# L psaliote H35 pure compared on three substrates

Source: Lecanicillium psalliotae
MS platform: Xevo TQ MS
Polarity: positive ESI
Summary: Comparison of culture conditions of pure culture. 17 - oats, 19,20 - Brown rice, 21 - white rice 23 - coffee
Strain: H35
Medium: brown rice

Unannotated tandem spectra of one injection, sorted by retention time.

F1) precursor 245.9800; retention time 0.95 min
strong (>30%): 204.021
medium (5-30%): 105.027 109.052 114.944 122.056 132.961 138.979 164.992 166.013 197.999 205.013 205.026 206.999 207.115 219.126 222.213 227.042 232.019 232.082
weak (<5%): 72.934 83.048 112.948 122.981 135.973 136.065 145.034 158.972 164.930 164.958 164.979 183.031 202.910 208.005 208.998 222.032 227.002

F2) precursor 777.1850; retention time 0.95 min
strong (>30%): 492.054 510.060 538.058
medium (5-30%): 293.024 321.015 349.014 350.016 391.017 420.067 436.059 464.061 476.069 482.055 493.053 494.039 496.041 508.053 511.065 512.044 520.060 539.056 554.045 556.065
weak (<5%): 350.033 409.054 422.960 424.462 454.066 494.071 494.914 513.039 535.480 536.025 554.069 555.051 555.082

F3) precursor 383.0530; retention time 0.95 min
strong (>30%): 224.013 246.033 347.059 348.060 365.071
medium (5-30%): 159.025 204.023 222.036 225.007 246.044 248.011 250.034 264.048 266.023 276.046 292.040 304.038 347.217 349.038 350.046 366.041 366.074 367.043 367.062
weak (<5%): 188.034 206.004 225.019 250.020 265.042 267.025 292.052 327.068 345.025

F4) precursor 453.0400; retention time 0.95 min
strong (>30%): 252.009 409.063
medium (5-30%): 188.035 204.029 231.009 232.014 233.025 233.992 246.059 247.991 248.012 250.030 253.010 290.026 292.046 294.020 321.020 330.067 335.027 347.050 347.065 348.055 348.075 349.033 365.059 365.081 367.050 373.060 377.037 380.007 391.052 393.049 394.927 405.989 410.065 423.976

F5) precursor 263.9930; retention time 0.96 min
strong (>30%): 136.061 204.022 222.033 224.013
medium (5-30%): 162.056 181.027 190.032 200.003 205.028 206.002 225.016 232.019 246.034 248.014 250.027
weak (<5%): 152.029 223.047 240.043

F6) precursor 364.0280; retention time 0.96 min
strong (>30%): 158.041 173.069 248.010 255.084 277.990 321.017 347.061
medium (5-30%): 159.043 185.048 191.977 194.082 203.050 204.019 218.964 232.973 232.988 233.985 235.969 246.029 259.105 261.975 264.988 276.017 277.973 281.981 283.989 287.010 290.965 301.040 317.046 317.067 317.998 320.052 345.051 348.074 349.045

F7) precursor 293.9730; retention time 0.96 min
strong (>30%): 233.997 248.010 250.028 252.008
medium (5-30%): 130.995 136.036 157.007 159.023 180.024 188.035 190.004 190.017 203.015 206.037 214.044 220.021 224.017 232.018 233.017 238.030 249.020 251.989 253.015 258.029 266.021 275.053 276.043 278.027
weak (<5%): 145.010 177.035 192.036 204.026 206.067 246.030 252.035 254.032

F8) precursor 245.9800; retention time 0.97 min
strong (>30%): 204.026 207.006
medium (5-30%): 109.049 114.948 132.958 137.116 144.047 147.090 148.076 157.968 158.971 162.974 164.964 164.982 166.051 166.975 174.024 174.045 185.028 186.080 187.987 188.026 193.044 199.018 200.094 201.088 204.009 205.015 205.027 206.004 206.030 208.007 208.999 211.020 230.062 232.022

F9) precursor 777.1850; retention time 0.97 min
strong (>30%): 492.048 510.059 511.069 538.052
medium (5-30%): 292.987 321.017 349.012 392.036 409.074 429.987 436.071 464.052 482.062 493.046 494.060 512.054 512.081 536.933 539.072 554.057 554.086
weak (<5%): 367.148 391.017 437.058 438.960 461.441 466.463 476.063 495.076 496.047 509.444 512.020 526.072 535.930 536.114 686.726

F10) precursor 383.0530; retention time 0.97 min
strong (>30%): 222.034 224.013 246.034 266.025 347.059 365.071
medium (5-30%): 159.023 204.024 225.018 247.037 248.011 250.023 264.044 276.042 304.038 348.042 348.066 349.039 366.040 366.079 367.048 367.072
weak (<5%): 188.036 205.030 205.996 223.035 240.031 258.024 267.018 267.033 290.058 292.031 348.018 349.064 350.044 368.054

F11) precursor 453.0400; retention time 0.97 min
strong (>30%): 204.022 232.015 233.991 248.011 250.028 252.007 294.022 347.060 367.049 391.051 409.066
medium (5-30%): 188.030 202.190 203.997 204.177 235.961 246.070 253.015 265.022 292.043 292.999 298.061 302.073 335.041 348.062 349.043 351.933 365.065 368.057 373.054 374.046 387.988 393.068 409.047 410.069 436.061

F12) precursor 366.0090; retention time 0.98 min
strong (>30%): 138.094 162.084 163.051 204.126 232.877 321.016 347.056
medium (5-30%): 85.954 107.104 110.875 137.834 140.106 142.126 146.966 217.976 231.270 233.981 235.962 236.115 237.978 249.003 252.295 258.019 280.998 286.709 294.033 312.290 329.095 338.027 347.076

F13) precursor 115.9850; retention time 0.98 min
strong (>30%): 59.069 60.953 88.030 89.038 90.047 91.055 102.010

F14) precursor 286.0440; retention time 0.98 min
strong (>30%): 124.040
medium (5-30%): 106.029 118.096 125.045 161.025 175.976 222.032 243.082 246.024 247.991 248.011 249.011 250.069 268.073 268.088 268.979 286.041
weak (<5%): 109.031 133.004 182.034 195.006 240.017 241.080 246.039 248.080 250.080 269.032

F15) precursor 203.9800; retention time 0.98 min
strong (>30%): 162.056
medium (5-30%): 106.065 127.980 137.096 144.045 145.007 146.067 158.037 158.954 160.053 160.952 163.061 164.035 189.058 190.030
weak (<5%): 98.979 103.001 114.950 129.987 134.057 148.064 159.025 162.989 164.060 172.077 188.033 189.031 189.117

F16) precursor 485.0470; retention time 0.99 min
strong (>30%): 277.975 365.008
medium (5-30%): 162.053 219.989 233.975 233.987 235.981 237.965 261.997 275.978 278.975 352.985 363.028 366.008 379.001 380.981 385.469
weak (<5%): 162.060 201.979 217.991 232.002 263.986 276.976 282.022 291.016 298.031 351.000 356.999 357.042 381.007 398.977 409.062

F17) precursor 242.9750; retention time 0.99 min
strong (>30%): 181.028 204.021 206.002 224.016
medium (5-30%): 135.968 139.032 142.022 144.049 158.042 161.964 162.052 162.061 163.061 170.040 175.088 180.024 183.948 190.033 191.039 196.013 196.977 199.042 200.004 201.009 201.048 202.046 202.988 205.025 206.090 207.002 210.074 211.045 211.073 225.006 229.061 229.077

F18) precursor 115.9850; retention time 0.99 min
strong (>30%): 89.034 90.046
medium (5-30%): 67.026 91.052

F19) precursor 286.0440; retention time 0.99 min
strong (>30%): 124.040
medium (5-30%): 106.027 107.030 125.046 246.023 247.987 248.016 250.070 268.083
weak (<5%): 171.076 175.990 203.970 215.063 246.037 268.998

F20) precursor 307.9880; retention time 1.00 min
strong (>30%): 232.019 246.034 248.013 252.010 264.060 266.026 292.041 292.062
medium (5-30%): 148.040 175.978 180.041 180.082 188.034 190.066 193.974 198.912 203.960 203.974 207.023 221.991 223.022 234.001 246.051 247.034 247.964 248.044 248.985 249.009 250.030 251.062 264.046 265.048 274.052 289.085 291.995 294.012

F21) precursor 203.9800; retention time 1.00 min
strong (>30%): 158.956 160.952 162.054 163.060
medium (5-30%): 79.029 115.986 131.942 134.036 144.043 144.986 145.050 146.088 160.054 164.033 164.987 188.056
weak (<5%): 79.101 98.102 133.943 146.979 148.063 158.042 162.032 164.058 188.036 190.032

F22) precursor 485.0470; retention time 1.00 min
strong (>30%): 277.972 365.006
medium (5-30%): 162.056 201.982 207.971 217.984 219.989 233.981 235.966 237.966 241.965 261.974 261.999 275.976 278.969 323.980 351.000 352.987 353.989 363.025 366.013 379.002 380.981 397.012 425.025 441.006 469.900
weak (<5%): 184.171 221.977 224.013 276.142 324.984 352.961 353.137 376.976 379.977

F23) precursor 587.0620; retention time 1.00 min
strong (>30%): 391.062 479.027 482.954 507.020 508.030 508.992 509.013
medium (5-30%): 162.052 277.960 280.937 304.014 317.982 332.981 339.030 345.976 371.001 387.004 400.956 409.997 412.036 412.454 415.478 417.030 437.062 448.031 479.009 480.996 486.958 489.006 491.001 496.045 496.990 510.015 521.501 525.040 534.026

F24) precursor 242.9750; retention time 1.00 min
strong (>30%): 204.017 224.016
medium (5-30%): 72.941 136.950 136.970 144.023 144.045 145.986 152.026 158.024 158.039 162.054 170.037 175.067 181.026 181.106 183.072 190.034 198.034 199.995 200.007 201.075 201.127 202.019 202.990 203.983 204.035 205.025 205.995 206.008 224.060 224.071 225.012 225.025 227.967 229.074

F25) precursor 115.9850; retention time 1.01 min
strong (>30%): 89.037 92.024
medium (5-30%): 90.047 91.055

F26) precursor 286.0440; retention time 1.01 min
strong (>30%): 124.040
medium (5-30%): 125.040 243.095 248.007 250.079 268.074
weak (<5%): 171.070 230.024 247.985 250.068 269.085

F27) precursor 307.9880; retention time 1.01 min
strong (>30%): 180.041 232.017 246.032 246.044 247.960 250.022 252.011 264.063 292.048
medium (5-30%): 148.042 152.045 170.971 188.031 191.977 193.977 203.975 207.968 221.042 222.029 237.073 244.037 247.029 247.058 247.984 248.008 248.022 248.037 261.044 266.019 266.037 289.058 289.079 290.083 292.032 292.070 293.051

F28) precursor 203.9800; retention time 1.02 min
strong (>30%): 158.955 160.952 162.054
medium (5-30%): 79.027 79.037 131.943 138.963 144.045 159.963 160.058 161.954 163.059 164.033 190.026
weak (<5%): 116.050 133.943 134.035 145.049 148.059 158.034 162.033 164.056 165.038 165.983 177.112 187.957 188.039

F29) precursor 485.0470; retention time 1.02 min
strong (>30%): 162.055 277.975 365.006
medium (5-30%): 98.974 201.980 219.990 233.983 235.955 237.965 261.983 276.980 278.976 326.996 351.004 352.983 353.984 363.024 366.006 379.000 380.987 383.007 384.005 387.013 396.974 397.014 425.037
weak (<5%): 140.979 144.046 236.961 246.021 262.010 292.017 394.269 409.052 441.017 443.959

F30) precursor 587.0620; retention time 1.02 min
strong (>30%): 468.050 494.073 507.019 507.048 509.001 509.031 510.015 523.027 525.007
medium (5-30%): 162.049 260.988 263.990 274.996 301.951 311.980 328.814 328.961 334.008 338.021 345.976 362.978 368.937 369.996 416.919 424.984 425.989 433.018 436.062 452.999 483.012 508.031 510.056 511.913 526.043 526.990 545.990

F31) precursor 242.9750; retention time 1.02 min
strong (>30%): 200.002 204.021 224.013
medium (5-30%): 84.942 92.050 109.046 124.039 130.043 144.046 150.981 152.027 155.030 160.061 161.962 162.022 162.054 173.128 180.023 181.026 182.023 183.017 183.062 190.035 190.046 196.040 202.043 202.991 205.029 206.001 206.015 207.006 207.020 222.030 223.990 225.019 227.051

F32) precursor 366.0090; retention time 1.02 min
strong (>30%): 234.001 235.971 277.971 321.025 347.053 347.073 349.009 349.048
medium (5-30%): 144.044 159.026 162.059 175.991 188.036 208.057 210.988 235.954 236.972 246.036 248.021 252.007 262.023 264.003 264.085 264.998 266.012 270.056 275.080 277.034 277.987 278.984 293.025 321.067 326.029 332.001 347.013 348.062

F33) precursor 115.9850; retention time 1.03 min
strong (>30%): 69.785 89.043 92.024

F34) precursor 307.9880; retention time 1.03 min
strong (>30%): 233.998 246.031 247.962 250.025 252.011 264.060 266.023
medium (5-30%): 148.042 162.966 175.979 176.989 188.037 193.050 203.968 207.032 208.037 222.973 232.017 236.063 246.238 247.030 248.008 248.022 252.050 262.042 264.037 265.066 269.020 274.054 275.059 289.077 292.037 292.055 292.066 293.013 293.043

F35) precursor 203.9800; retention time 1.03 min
strong (>30%): 158.954 160.953 162.055
medium (5-30%): 79.031 131.943 133.942 144.043 160.055 163.054 163.064
weak (<5%): 134.058 159.963 161.954 191.107

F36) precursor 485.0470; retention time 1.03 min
strong (>30%): 277.975 365.004
medium (5-30%): 98.979 162.054 189.957 201.979 233.982 235.965 261.986 262.004 266.017 275.984 276.995 278.977 340.035 351.006 352.982 366.015 377.024 378.995 379.015 380.007 380.979 482.960
weak (<5%): 188.033 217.992 231.993 246.022 260.992 276.966 335.021 352.007 361.870 367.013 384.017 409.058

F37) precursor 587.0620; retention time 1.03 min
strong (>30%): 507.025 509.002
medium (5-30%): 161.041 161.056 162.055 217.977 317.984 345.966 346.976 381.933 396.993 407.036 416.011 424.484 424.949 444.000 453.015 453.951 460.477 479.027 479.054 480.058 481.005 482.025 485.076 489.020 491.997 505.000 508.007 508.029 509.028 510.001 510.996 525.035 526.020 527.021

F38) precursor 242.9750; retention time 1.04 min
strong (>30%): 181.026 190.036 204.024 224.016
medium (5-30%): 87.967 102.016 107.092 116.049 139.066 151.012 154.052 155.022 158.032 161.966 162.053 164.031 165.086 169.011 176.051 180.023 183.012 183.022 183.964 184.034 197.035 199.998 201.033 202.010 202.991 206.004 208.024 211.056 225.019 225.035 227.040
weak (<5%): 185.059

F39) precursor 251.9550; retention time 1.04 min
strong (>30%): 211.998 233.997
medium (5-30%): 83.044 93.035 105.063 128.113 136.066 139.031 161.043 164.031 165.014 168.997 171.026 180.063 181.029 183.023 186.029 189.014 190.012 191.007 192.059 197.968 208.022 211.021 211.057 212.976 224.008 235.004 238.989 244.997
weak (<5%): 137.990 162.056 214.022 229.023 233.057 237.018

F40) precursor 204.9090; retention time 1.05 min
strong (>30%): 158.957 160.952
medium (5-30%): 79.026 131.956 133.942 136.057 145.052 160.050 163.055 164.038 191.032
weak (<5%): 148.055 159.955 162.058 163.065 188.047
